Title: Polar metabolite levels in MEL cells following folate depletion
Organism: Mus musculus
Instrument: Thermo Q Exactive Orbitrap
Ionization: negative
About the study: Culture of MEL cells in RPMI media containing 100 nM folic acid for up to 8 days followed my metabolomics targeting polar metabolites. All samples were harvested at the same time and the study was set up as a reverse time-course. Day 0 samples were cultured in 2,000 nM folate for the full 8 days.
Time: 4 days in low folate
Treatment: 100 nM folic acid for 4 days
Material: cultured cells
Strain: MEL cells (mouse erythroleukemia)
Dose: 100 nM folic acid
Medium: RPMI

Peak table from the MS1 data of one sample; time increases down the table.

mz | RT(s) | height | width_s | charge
315.255 | 114 | 5.8e4 | 7 | -
192.083 | 114 | 4.7e4 | 6 | -
255.161 | 114 | 4.5e4 | 7 | -
421.274 | 114 | 4.3e4 | 9 | -
251.166 | 114 | 4.0e4 | 16 | -
571.292 | 116 | 3.3e5 | 17 | -
253.145 | 116 | 2.6e5 | 11 | -
436.285 | 116 | 2.6e5 | 19 | 1
171.130 | 116 | 1.3e5 | 10 | -
480.312 | 116 | 1.3e5 | 23 | -
466.332 | 116 | 7.5e4 | 17 | -
285.208 | 116 | 7.2e4 | 37 | -
494.255 | 116 | 7.1e4 | 17 | -
287.224 | 116 | 6.9e4 | 10 | -
379.250 | 116 | 5.1e4 | 9 | -
570.345 | 116 | 5.0e4 | 13 | -
478.296 | 117 | 3.5e5 | 19 | -
452.280 | 117 | 3.5e5 | 17 | 1
568.365 | 117 | 1.9e5 | 20 | -
464.316 | 117 | 1.7e5 | 22 | 1
268.193 | 117 | 1.2e5 | 10 | -
281.060 | 117 | 1.2e5 | 17 | -
450.265 | 117 | 1.1e5 | 13 | -
437.269 | 117 | 9.2e4 | 17 | -
438.301 | 117 | 9.0e4 | 16 | -
569.276 | 117 | 8.0e4 | 14 | -
540.332 | 117 | 7.1e4 | 16 | -
209.155 | 117 | 6.8e4 | 13 | -
183.140 | 117 | 6.6e4 | 11 | -
191.108 | 117 | 5.1e4 | 16 | -
125.900 | 117 | 4.1e4 | 25 | -
542.348 | 118 | 5.3e5 | 19 | 1
149.010 | 118 | 3.9e5 | 9 | -
554.313 | 118 | 2.5e5 | 19 | 1
329.235 | 118 | 1.4e5 | 14 | -
185.075 | 118 | 1.2e5 | 9 | -
274.125 | 118 | 1.1e5 | 7 | -
462.301 | 118 | 9.5e4 | 20 | -
470.256 | 118 | 9.4e4 | 20 | -
213.150 | 118 | 7.7e4 | 20 | -
94.984 | 118 | 7.4e4 | 49 | -
199.135 | 118 | 6.4e4 | 24 | -
397.228 | 118 | 4.6e4 | 11 | -
327.219 | 118 | 3.6e4 | 9 | -
228.197 | 120 | 2.8e5 | 11 | -
528.296 | 120 | 2.5e5 | 14 | 1
202.091 | 120 | 1.5e5 | 7 | -
177.093 | 120 | 1.2e5 | 10 | -
149.098 | 120 | 8.9e4 | 10 | -
469.296 | 120 | 7.4e4 | 14 | -
225.150 | 120 | 6.2e4 | 27 | -
230.997 | 120 | 5.8e4 | 6 | -
201.023 | 120 | 5.5e4 | 7 | -
301.203 | 120 | 4.7e4 | 14 | -
134.895 | 120 | 4.2e4 | 64 | -
221.083 | 121 | 1.6e5 | 14 | -
178.067 | 121 | 1.0e5 | 10 | -
155.072 | 121 | 8.4e4 | 55 | -
153.093 | 121 | 7.7e4 | 17 | -
295.156 | 121 | 7.4e4 | 43 | -
214.182 | 121 | 7.0e4 | 7 | -
381.206 | 121 | 6.6e4 | 17 | -
236.079 | 121 | 6.4e4 | 26 | -
215.166 | 121 | 5.6e4 | 7 | -
457.249 | 121 | 4.2e4 | 9 | -
413.241 | 121 | 4.1e4 | 11 | -
298.915 | 121 | 3.5e4 | 14 | -
240.161 | 123 | 4.4e5 | 10 | 1
283.192 | 123 | 3.5e5 | 13 | 1
199.044 | 123 | 8.6e4 | 7 | -
238.109 | 123 | 7.6e4 | 26 | -
241.109 | 123 | 4.9e4 | 23 | -
471.263 | 123 | 3.7e4 | 10 | -
225.114 | 123 | 3.4e4 | 13 | -
421.274 | 123 | 3.1e4 | 7 | -
141.093 | 124 | 3.5e5 | 10 | -
89.043 | 124 | 2.3e5 | 9 | -
169.124 | 124 | 2.0e5 | 13 | -
239.093 | 124 | 1.1e5 | 10 | -
163.077 | 124 | 5.9e4 | 14 | -
134.974 | 124 | 4.2e4 | 10 | -
298.276 | 124 | 4.0e4 | 12 | -
303.139 | 126 | 1.2e5 | 6 | -
151.113 | 126 | 1.2e5 | 7 | -
145.124 | 126 | 7.3e4 | 7 | -
256.102 | 126 | 7.2e4 | 7 | -
425.233 | 126 | 6.5e4 | 13 | -
139.077 | 126 | 5.3e4 | 12 | -
263.130 | 126 | 4.9e4 | 25 | -
195.103 | 127 | 1.4e5 | 7 | -
185.119 | 127 | 1.2e5 | 20 | -
258.118 | 127 | 1.0e5 | 7 | -
258.030 | 127 | 8.9e4 | 12 | -
277.157 | 127 | 7.4e4 | 9 | -
331.142 | 127 | 7.1e4 | 24 | -
167.108 | 127 | 6.8e4 | 22 | -
170.083 | 127 | 6.1e4 | 101 | -
225.008 | 127 | 5.1e4 | 7 | -
147.085 | 127 | 5.0e4 | 6 | -
170.119 | 127 | 4.9e4 | 30 | -
699.501 | 127 | 3.5e4 | 44 | -
323.151 | 127 | 3.0e4 | 69 | -
215.111 | 129 | 3.7e5 | 7 | -
155.108 | 129 | 1.2e5 | 19 | -
524.245 | 129 | 1.1e5 | 9 | -
269.177 | 129 | 8.7e4 | 12 | -
94.978 | 129 | 7.6e4 | 61 | -
958.525 | 129 | 5.9e4 | 22 | -
197.083 | 129 | 4.8e4 | 28 | -
165.093 | 129 | 4.7e4 | 58 | -
100.041 | 129 | 4.7e4 | 73 | -
311.151 | 129 | 3.9e4 | 120 | -
834.627 | 129 | 3.6e4 | 95 | -
874.626 | 129 | 3.5e4 | 45 | -
834.590 | 129 | 3.5e4 | 17 | -
95.012 | 129 | 3.4e4 | 79 | -
181.088 | 129 | 3.2e4 | 15 | -
171.103 | 130 | 3.2e5 | 14 | -
378.243 | 130 | 3.0e5 | 10 | 1
243.172 | 130 | 2.4e5 | 7 | -
228.161 | 130 | 1.9e5 | 7 | -
431.231 | 130 | 1.3e5 | 7 | -
201.114 | 130 | 1.0e5 | 17 | -
360.241 | 130 | 9.8e4 | 6 | -
514.675 | 130 | 8.6e4 | 6 | -
213.114 | 130 | 7.6e4 | 13 | -
376.228 | 130 | 6.8e4 | 7 | -
526.261 | 130 | 6.1e4 | 6 | -
229.109 | 130 | 4.6e4 | 10 | -
220.147 | 130 | 3.8e4 | 167 | -
125.061 | 130 | 3.3e4 | 34 | -
157.088 | 131 | 4.7e5 | 7 | -
111.045 | 131 | 4.4e5 | 7 | -
127.077 | 131 | 3.6e5 | 7 | -
216.071 | 131 | 3.4e5 | 4 | -
344.037 | 131 | 2.6e5 | 7 | 2
179.036 | 131 | 2.4e5 | 4 | -
207.013 | 131 | 2.2e5 | 16 | -
381.125 | 131 | 2.0e5 | 6 | -
301.159 | 131 | 1.8e5 | 7 | -
183.103 | 131 | 1.8e5 | 7 | -
145.087 | 131 | 1.6e5 | 6 | -
159.103 | 131 | 1.5e5 | 12 | -
241.085 | 131 | 1.4e5 | 4 | -
192.043 | 131 | 1.1e5 | 6 | -
199.098 | 131 | 1.0e5 | 20 | -
372.158 | 131 | 1.0e5 | 4 | -
152.535 | 131 | 9.4e4 | 12 | -
487.651 | 131 | 9.2e4 | 6 | -
194.083 | 131 | 7.1e4 | 23 | -
213.078 | 131 | 7.0e4 | 20 | -
152.072 | 131 | 6.9e4 | 9 | -
501.667 | 131 | 6.8e4 | 7 | -
255.161 | 131 | 6.3e4 | 6 | -
243.124 | 131 | 5.4e4 | 12 | -
350.212 | 131 | 4.7e4 | 6 | -
78.959 | 131 | 4.0e4 | 12 | -
196.011 | 131 | 3.6e4 | 18 | -
141.056 | 131 | 3.5e4 | 36 | -
215.129 | 131 | 3.3e4 | 17 | -
243.088 | 131 | 3.2e4 | 20 | -
185.028 | 133 | 4.7e5 | 13 | 1
241.145 | 133 | 4.7e5 | 6 | -
106.041 | 133 | 4.0e5 | 7 | -
107.037 | 133 | 3.9e5 | 7 | -
132.057 | 133 | 3.4e5 | 6 | -
163.063 | 133 | 3.0e5 | 6 | -
145.052 | 133 | 2.6e5 | 7 | -
121.052 | 133 | 2.1e5 | 7 | -
171.067 | 133 | 1.9e5 | 82 | -
148.052 | 133 | 1.9e5 | 7 | -
173.119 | 133 | 1.5e5 | 12 | -
261.135 | 133 | 1.4e5 | 7 | -
229.156 | 133 | 1.4e5 | 6 | -
236.093 | 133 | 1.3e5 | 4 | -
175.063 | 133 | 1.3e5 | 6 | -
159.068 | 133 | 1.3e5 | 6 | -
149.061 | 133 | 1.3e5 | 12 | -
157.052 | 133 | 1.2e5 | 6 | -
185.083 | 133 | 1.2e5 | 31 | -
169.088 | 133 | 1.1e5 | 31 | -
314.173 | 133 | 1.0e5 | 4 | -
136.052 | 133 | 9.9e4 | 7 | -
215.093 | 133 | 8.1e4 | 12 | -
173.082 | 133 | 8.0e4 | 67 | -
201.078 | 133 | 7.3e4 | 37 | -
227.093 | 133 | 7.2e4 | 30 | -
227.130 | 133 | 6.1e4 | 25 | -
212.094 | 133 | 5.4e4 | 10 | -
199.062 | 133 | 4.9e4 | 64 | -
140.072 | 133 | 4.1e4 | 83 | -
217.109 | 133 | 3.8e4 | 18 | -
226.109 | 133 | 3.7e4 | 70 | -
139.052 | 133 | 3.3e4 | 88 | -
202.109 | 134 | 5.2e5 | 16 | -
448.214 | 134 | 6.5e4 | 7 | -
94.993 | 136 | 1.2e5 | 162 | -
306.078 | 136 | 6.3e4 | 279 | -
460.178 | 136 | 5.1e4 | 7 | -
698.519 | 136 | 3.8e4 | 20 | -
